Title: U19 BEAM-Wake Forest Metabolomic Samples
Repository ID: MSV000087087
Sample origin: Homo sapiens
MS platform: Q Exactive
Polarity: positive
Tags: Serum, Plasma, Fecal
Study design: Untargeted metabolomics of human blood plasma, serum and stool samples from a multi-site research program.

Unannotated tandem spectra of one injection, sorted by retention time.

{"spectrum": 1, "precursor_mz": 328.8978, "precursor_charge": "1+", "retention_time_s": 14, "moz": [80.9480, 82.9451, 90.9767, 96.9219, 98.9189, 104.9925, 134.0192, 140.0687, 156.0423, 162.9510, 203.0532, 204.0564, 214.0068, 270.8616], "h": [100, 53, 5, 31, 8, 7, 5, 5, 5, 11, 55, 5, 2, 2]}

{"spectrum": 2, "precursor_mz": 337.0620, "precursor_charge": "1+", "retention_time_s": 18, "moz": [62.9821, 132.0035, 138.0529, 146.0191, 160.0345, 162.0502, 164.0294, 164.9302, 175.0456, 178.0089, 189.0615, 203.0772, 204.0246, 205.0282, 217.0561, 221.0873, 233.0509, 235.0665, 247.0665, 261.0459, 279.0564, 337.0620], "h": [4, 18, 8, 7, 3, 2, 3, 3, 10, 7, 2, 15, 27, 2, 7, 6, 6, 2, 7, 3, 17, 100]}

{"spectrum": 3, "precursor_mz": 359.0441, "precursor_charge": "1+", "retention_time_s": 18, "moz": [62.9822, 132.0035, 134.0192, 136.0485, 138.0529, 146.0192, 160.0345, 189.0616, 199.9912, 204.0247, 226.0064, 243.0329, 255.0329, 257.0486, 269.0486, 270.0524, 287.0592, 288.0627, 301.0384, 315.0543, 323.0209, 359.0440], "h": [7, 9, 5, 3, 5, 4, 2, 2, 19, 13, 4, 2, 9, 9, 57, 5, 18, 2, 13, 4, 2, 100]}

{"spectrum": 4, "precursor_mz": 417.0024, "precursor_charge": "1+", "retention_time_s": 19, "moz": [62.9823, 80.9480, 82.9451, 132.0035, 199.9913, 212.9998, 228.9734, 250.9552, 255.0325, 269.0487, 287.0591, 323.0208, 337.0366, 353.0309, 359.0436, 381.0261, 382.0302], "h": [3, 33, 8, 2, 27, 5, 2, 5, 8, 3, 2, 8, 4, 3, 8, 100, 8]}

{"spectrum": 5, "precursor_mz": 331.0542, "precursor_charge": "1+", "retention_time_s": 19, "moz": [56.9653, 80.9481, 82.9450, 114.0665, 142.9484, 162.0502, 164.9302, 168.1132, 169.0359, 170.9431, 181.0652, 199.0760, 211.0693, 225.0547, 234.9817, 243.0655, 261.0761, 269.0445, 287.0551, 288.0582, 305.0658, 331.0541], "h": [3, 2, 2, 1, 2, 6, 22, 2, 1, 1, 2, 2, 1, 7, 2, 5, 1, 4, 11, 1, 1, 100]}

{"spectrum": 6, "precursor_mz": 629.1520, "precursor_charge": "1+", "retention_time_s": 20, "moz": [132.0037, 138.0529, 203.0773, 204.0247, 217.0563, 247.0667, 279.0565, 315.0799, 337.0621, 338.0656], "h": [2, 2, 4, 6, 2, 3, 3, 14, 100, 11]}

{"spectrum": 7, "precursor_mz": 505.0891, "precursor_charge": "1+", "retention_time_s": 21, "moz": [54.9778, 77.0094, 132.0035, 142.9487, 146.0190, 152.1440, 175.0456, 203.0775, 204.0246, 217.0577, 221.0870, 235.7303, 269.9906, 279.0571, 282.8267, 315.0672, 337.0622, 337.0831, 338.0654, 359.0444, 375.0090, 414.7910], "h": [2, 2, 7, 3, 5, 2, 4, 6, 11, 3, 4, 3, 3, 9, 3, 8, 100, 3, 10, 7, 7, 3]}

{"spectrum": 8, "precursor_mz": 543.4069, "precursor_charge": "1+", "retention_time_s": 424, "moz": [57.0703, 61.8883, 71.0858, 76.0458, 81.0701, 81.9937, 82.9634, 83.0858, 95.0856, 97.1012, 111.1169, 117.9300, 121.1012, 123.0808, 125.8758, 133.1017, 182.0108, 194.0322, 252.8543, 483.4249, 490.8549, 543.4041], "h": [9, 7, 13, 8, 17, 8, 9, 10, 11, 12, 12, 7, 9, 8, 9, 8, 7, 8, 9, 9, 8, 100]}

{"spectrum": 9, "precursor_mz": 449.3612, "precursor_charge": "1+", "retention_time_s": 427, "moz": [67.0546, 69.0702, 71.0493, 81.0700, 83.0857, 93.0701, 95.0855, 97.0648, 109.1013, 113.0601, 119.0856, 121.1013, 133.1014, 322.9521, 332.3301, 347.2955, 386.9987, 405.3718, 413.3406, 414.6866, 431.3525, 449.3602], "h": [7, 14, 6, 12, 8, 9, 16, 12, 9, 6, 12, 6, 6, 6, 6, 6, 6, 5, 7, 6, 6, 100]}
